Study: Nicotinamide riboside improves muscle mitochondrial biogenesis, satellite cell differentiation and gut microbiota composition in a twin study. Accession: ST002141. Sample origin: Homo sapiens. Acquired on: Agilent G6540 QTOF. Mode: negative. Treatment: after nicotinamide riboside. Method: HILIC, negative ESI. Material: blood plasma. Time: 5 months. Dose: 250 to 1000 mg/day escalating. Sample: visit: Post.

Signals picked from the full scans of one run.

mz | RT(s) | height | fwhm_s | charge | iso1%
440.993 | 239 | 1.4e3 | 12 | - | -
486.996 | 239 | 1.3e3 | 34 | - | -
488.989 | 239 | 1.3e3 | 5 | - | -
454.997 | 239 | 1.2e3 | 27 | - | -
669.002 | 239 | 1.2e3 | 23 | - | -
650.993 | 239 | 1.1e3 | 6 | - | -
370.992 | 239 | 1.0e3 | 7 | - | -
795.003 | 239 | 9.7e2 | 38 | - | -
730.994 | 239 | 1.3e3 | 6 | - | -
334.993 | 239 | 1.2e3 | 12 | - | -
404.997 | 240 | 1.3e3 | 39 | - | -
665.001 | 240 | 1.2e3 | 60 | - | -
589.000 | 240 | 1.0e3 | 9 | - | -
284.992 | 240 | 9.6e2 | 10 | - | -
867.005 | 240 | 9.5e2 | 25 | - | -
512.998 | 241 | 1.3e3 | 67 | - | -
306.997 | 241 | 1.2e3 | 9 | - | -
701.003 | 241 | 1.1e3 | 21 | - | -
691.001 | 241 | 1.0e3 | 19 | - | -
949.010 | 241 | 9.6e2 | 39 | - | -
286.992 | 241 | 9.6e2 | 9 | - | -
702.995 | 241 | 9.6e2 | 10 | - | -
480.991 | 241 | 1.3e3 | 32 | - | -
498.997 | 241 | 1.3e3 | 56 | - | -
452.994 | 241 | 1.3e3 | 6 | - | -
590.991 | 241 | 1.2e3 | 14 | - | -
692.999 | 241 | 1.2e3 | 28 | - | -
549.001 | 241 | 1.1e3 | 6 | - | -
727.003 | 241 | 1.1e3 | 59 | - | -
561.003 | 241 | 1.1e3 | 6 | - | -
817.002 | 241 | 9.9e2 | 27 | - | -
462.991 | 241 | 9.7e2 | 6 | - | -
478.989 | 241 | 9.5e2 | 5 | - | -
803.007 | 241 | 9.2e2 | 9 | - | -
450.991 | 242 | 1.4e3 | 21 | - | -
617.000 | 242 | 1.3e3 | 47 | - | -
644.983 | 242 | 1.3e3 | 20 | - | -
784.995 | 242 | 1.3e3 | 4 | - | -
562.993 | 242 | 1.2e3 | 6 | - | -
687.002 | 242 | 1.2e3 | 32 | - | -
675.001 | 242 | 1.1e3 | 45 | - | -
606.999 | 242 | 1.1e3 | 9 | - | -
858.997 | 242 | 1.0e3 | 2 | - | -
851.001 | 242 | 9.4e2 | 50 | - | -
831.005 | 242 | 9.2e2 | 34 | - | -
438.995 | 242 | 1.4e3 | 36 | - | -
514.997 | 242 | 1.3e3 | 50 | - | -
420.992 | 242 | 1.2e3 | 2 | - | -
366.992 | 242 | 1.2e3 | 12 | - | -
258.997 | 242 | 9.9e2 | 10 | - | -
286.987 | 242 | 9.7e2 | 6 | - | -
885.012 | 242 | 9.7e2 | 22 | - | -
560.992 | 242 | 9.6e2 | 7 | - | -
705.002 | 242 | 9.3e2 | 34 | - | -
336.992 | 243 | 1.5e3 | 29 | - | -
608.996 | 243 | 1.4e3 | 15 | - | -
600.995 | 243 | 1.3e3 | 19 | - | -
556.999 | 243 | 1.3e3 | 11 | - | -
640.999 | 243 | 1.2e3 | 49 | - | -
330.985 | 243 | 1.2e3 | 9 | - | -
813.009 | 243 | 1.1e3 | 16 | - | -
416.995 | 243 | 1.1e3 | 5 | - | -
463.000 | 243 | 1.1e3 | 12 | - | -
238.995 | 243 | 9.4e2 | 13 | - | -
398.994 | 243 | 9.4e2 | 16 | - | -
436.998 | 244 | 1.4e3 | 7 | - | -
572.996 | 244 | 1.4e3 | 46 | - | -
538.990 | 244 | 1.4e3 | 12 | - | -
392.989 | 244 | 1.3e3 | 33 | - | -
610.999 | 244 | 1.3e3 | 37 | - | -
580.995 | 244 | 1.2e3 | 24 | - | -
565.003 | 244 | 1.2e3 | 7 | - | -
663.004 | 244 | 1.1e3 | 12 | - | -
677.002 | 244 | 1.1e3 | 38 | - | -
298.995 | 244 | 9.9e2 | 20 | - | -
853.004 | 244 | 9.8e2 | 24 | - | -
751.004 | 244 | 9.8e2 | 17 | - | -
861.008 | 244 | 9.7e2 | 13 | - | -
769.006 | 244 | 9.4e2 | 33 | - | -
494.988 | 244 | 1.4e3 | 32 | - | -
465.000 | 244 | 1.4e3 | 12 | - | -
340.996 | 244 | 1.4e3 | 10 | - | -
604.995 | 244 | 1.4e3 | 48 | - | -
350.996 | 244 | 1.4e3 | 10 | - | -
504.999 | 244 | 1.3e3 | 67 | - | -
761.001 | 244 | 1.2e3 | 34 | - | -
316.988 | 244 | 1.1e3 | 3 | - | -
857.006 | 244 | 1.1e3 | 44 | - | -
392.984 | 244 | 1.1e3 | 5 | - | -
743.005 | 244 | 9.7e2 | 34 | - | -
472.997 | 245 | 1.4e3 | 31 | - | -
592.998 | 245 | 1.3e3 | 12 | - | -
613.006 | 245 | 1.2e3 | 4 | - | -
717.001 | 245 | 1.2e3 | 67 | - | -
382.996 | 245 | 1.2e3 | 17 | - | -
492.994 | 245 | 1.1e3 | 17 | - | -
777.006 | 245 | 1.1e3 | 27 | - | -
559.003 | 245 | 1.0e3 | 5 | - | -
883.001 | 245 | 1.0e3 | 25 | - | -
795.002 | 245 | 1.0e3 | 5 | - | -
